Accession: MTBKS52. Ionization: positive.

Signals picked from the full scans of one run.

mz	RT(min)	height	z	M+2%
169.985	9.49	2.2e1	-	-
130.012	9.49	2.1e1	-	-
241.893	9.49	1.3e1	-	-
186.966	9.50	4.7e1	-	-
184.989	9.50	1.3e1	-	-
113.019	9.51	1.3e1	-	-
154.994	9.52	2.0e1	-	-
165.991	9.54	1.1e1	-	-
111.988	9.55	2.2e1	-	-
158.007	9.56	2.4e1	-	-
143.963	9.56	1.6e1	-	-
111.524	9.57	1.7e1	-	-
110.023	9.61	2.7e1	-	-
115.968	9.61	2.5e1	-	-
141.003	9.61	1.0e1	-	-
172.000	9.62	1.1e1	-	-
101.077	9.62	1.1e1	-	-
140.961	9.63	1.4e1	-	-
159.973	9.63	1.3e1	-	-
141.962	9.64	3.6e1	-	-
140.996	9.66	1.2e1	-	-
100.513	9.67	2.4e1	-	-
139.991	9.68	2.4e1	-	-
169.982	9.68	1.9e1	-	-
112.963	9.68	1.8e1	-	-
113.016	9.70	1.6e1	-	-
158.009	9.72	2.0e1	-	-
943.701	9.72	1.0e1	-	-
114.971	9.73	1.1e1	-	-
186.963	9.74	5.0e1	-	-
1179.380	9.74	1.0e1	1	-
303.886	9.74	1.0e1	-	-
154.996	9.75	1.6e1	-	-
183.086	9.78	1.9e1	-	-
113.020	9.78	1.2e1	-	-
947.917	9.78	1.0e1	-	-
115.970	9.78	2.2e1	-	-
169.984	9.78	2.0e1	-	-
953.309	9.78	1.1e1	-	-
112.966	9.79	1.5e1	-	-
102.014	9.81	1.0e1	-	-
153.982	9.82	1.2e1	-	-
154.999	9.83	1.5e1	-	-
171.999	9.83	1.1e1	-	-
111.987	9.83	2.3e1	-	-
130.012	9.83	1.6e1	-	-
944.321	9.84	1.0e1	-	-
139.992	9.85	3.0e1	-	-
241.885	9.88	1.7e1	-	-
1179.396	9.89	1.5e1	-	-
165.989	9.89	1.2e1	-	-
100.016	9.89	1.0e1	-	-
159.970	9.89	1.5e1	-	-
117.963	9.90	1.3e1	-	-
943.525	9.91	1.0e1	-	-
128.953	9.93	3.8e1	-	-
139.990	9.94	2.6e1	-	-
943.713	9.94	1.1e1	-	-
172.000	9.94	1.2e1	-	-
182.986	9.96	2.4e1	-	-
169.987	9.96	1.6e1	-	-
446.260	9.96	1.0e1	-	-
112.958	9.97	1.3e1	-	-
460.273	9.98	1.4e1	-	-
101.070	9.98	1.2e1	-	-
157.001	9.99	9.8e0	-	-
158.007	10.00	2.4e1	-	-
130.967	10.01	4.3e1	-	-
182.980	10.02	2.0e1	-	-
114.976	10.04	1.2e1	-	-
115.970	10.05	2.0e1	-	-
145.936	10.05	1.1e1	-	-
143.967	10.07	2.1e1	-	-
415.220	10.08	2.5e1	-	-
953.304	10.08	9.4e0	-	-
191.179	10.09	1.1e1	-	-
241.896	10.10	1.9e1	-	-
169.982	10.10	1.7e1	-	-
142.995	10.12	1.2e1	-	-
154.995	10.13	2.0e1	-	-
111.989	10.16	2.1e1	-	-
415.211	10.17	3.1e1	-	-
337.247	10.18	3.0e1	-	-
366.147	10.19	1.1e1	-	-
113.018	10.20	1.5e1	-	-
367.148	10.20	1.1e1	-	-
112.519	10.21	1.3e1	-	-
353.276	10.22	4.3e1	1	-
699.362	10.22	1.3e1	-	-
128.954	10.23	4.3e1	-	-
730.288	10.23	1.9e1	-	-
381.265	10.24	2.5e1	-	-
143.965	10.24	2.0e1	-	-
113.020	10.24	1.2e1	-	-
141.964	10.25	4.2e1	-	-
659.368	10.25	1.7e1	-	-
337.243	10.27	2.3e1	-	-
367.155	10.27	1.8e1	-	-
376.312	10.27	1.4e1	-	-
128.958	10.29	4.3e1	-	-
360.318	10.29	2.3e1	-	-
135.122	10.29	2.0e1	-	-
158.010	10.29	1.7e1	-	-
659.386	10.29	1.5e1	-	-
353.272	10.30	3.1e1	-	-
390.324	10.30	2.3e1	-	-
112.960	10.30	1.2e1	-	-
381.273	10.33	2.6e1	-	-
111.989	10.33	2.5e1	-	-
115.969	10.33	2.6e1	-	-
404.348	10.33	1.8e1	-	-
335.268	10.33	1.1e1	-	-
519.337	10.34	1.4e1	-	-
186.962	10.35	4.4e1	-	-
113.016	10.35	1.1e1	-	-
144.983	10.35	1.1e1	-	-
182.987	10.36	1.5e1	-	-
111.519	10.37	2.0e1	-	-
172.000	10.37	1.2e1	-	-
476.279	10.38	2.2e1	-	-
145.930	10.38	1.0e1	-	-
141.963	10.38	4.4e1	-	-
130.973	10.38	3.7e1	-	-
169.980	10.39	1.0e1	-	-
381.267	10.40	2.4e1	-	-
111.984	10.40	1.9e1	-	-
404.340	10.40	1.8e1	-	-
346.303	10.41	2.7e1	-	-
141.001	10.41	1.6e1	-	-
128.955	10.42	4.1e1	-	-
154.989	10.42	2.0e1	-	-
141.967	10.44	3.9e1	-	-
367.154	10.44	4.6e1	2	-
660.364	10.44	1.3e1	-	-
335.265	10.45	3.2e1	-	-
404.344	10.45	1.7e1	-	-
145.933	10.45	1.1e1	-	-
497.316	10.46	3.9e1	1	-
139.993	10.46	3.2e1	-	-
368.154	10.46	2.7e1	-	-
677.381	10.46	1.8e1	-	-
112.963	10.46	1.1e1	-	-
366.154	10.47	2.9e1	-	-
659.365	10.47	2.5e1	-	-
569.237	10.47	1.4e1	-	-
165.994	10.47	1.4e1	-	-
243.214	10.47	1.2e1	-	-
186.963	10.48	3.6e1	-	-
285.126	10.48	1.1e1	-	-
113.016	10.49	9.6e0	-	-
158.007	10.50	1.8e1	-	-
733.297	10.50	1.5e1	-	-
705.337	10.51	2.2e1	2	-
154.996	10.52	2.1e1	-	-
111.987	10.52	1.7e1	-	-
704.328	10.52	1.6e1	-	-
112.520	10.52	1.3e1	-	-
186.966	10.53	4.6e1	-	-
182.981	10.53	2.1e1	-	-
169.980	10.53	1.3e1	-	-
516.332	10.53	1.1e1	-	-
113.020	10.54	1.4e1	-	-
159.971	10.54	1.3e1	-	-
335.262	10.55	3.4e1	-	-
477.282	10.55	2.6e1	-	-
571.242	10.55	1.4e1	-	-
515.326	10.55	2.7e1	-	-
367.654	10.55	2.6e1	-	-
115.970	10.56	2.3e1	-	-
366.148	10.57	2.0e1	-	-
516.340	10.57	1.7e1	-	-
368.655	10.57	1.3e1	-	-
171.997	10.57	1.1e1	-	-
241.885	10.58	1.6e1	-	-
492.286	10.58	1.2e1	-	-
213.151	10.58	1.0e1	-	-
355.284	10.60	1.3e1	-	-
570.257	10.60	1.0e1	-	-
477.286	10.61	4.5e1	-	-
159.967	10.61	1.3e1	-	-
309.208	10.61	1.2e1	-	-
701.352	10.62	2.4e1	1	-
141.964	10.63	4.1e1	-	-
130.971	10.63	3.8e1	-	-
497.317	10.63	3.5e1	-	-
139.989	10.63	3.3e1	-	-
111.989	10.63	1.9e1	-	-
169.985	10.63	1.5e1	-	-
355.276	10.63	1.5e1	-	-
677.383	10.64	1.8e1	-	-
452.239	10.65	1.3e1	-	-
141.003	10.66	1.4e1	-	-
258.897	10.66	1.3e1	-	-
335.265	10.66	3.4e1	-	-
705.835	10.66	1.6e1	-	-
286.125	10.66	1.5e1	-	-
130.013	10.66	1.4e1	-	-
704.329	10.67	2.2e1	-	-
515.334	10.70	2.6e1	-	-
498.321	10.70	1.3e1	-	-
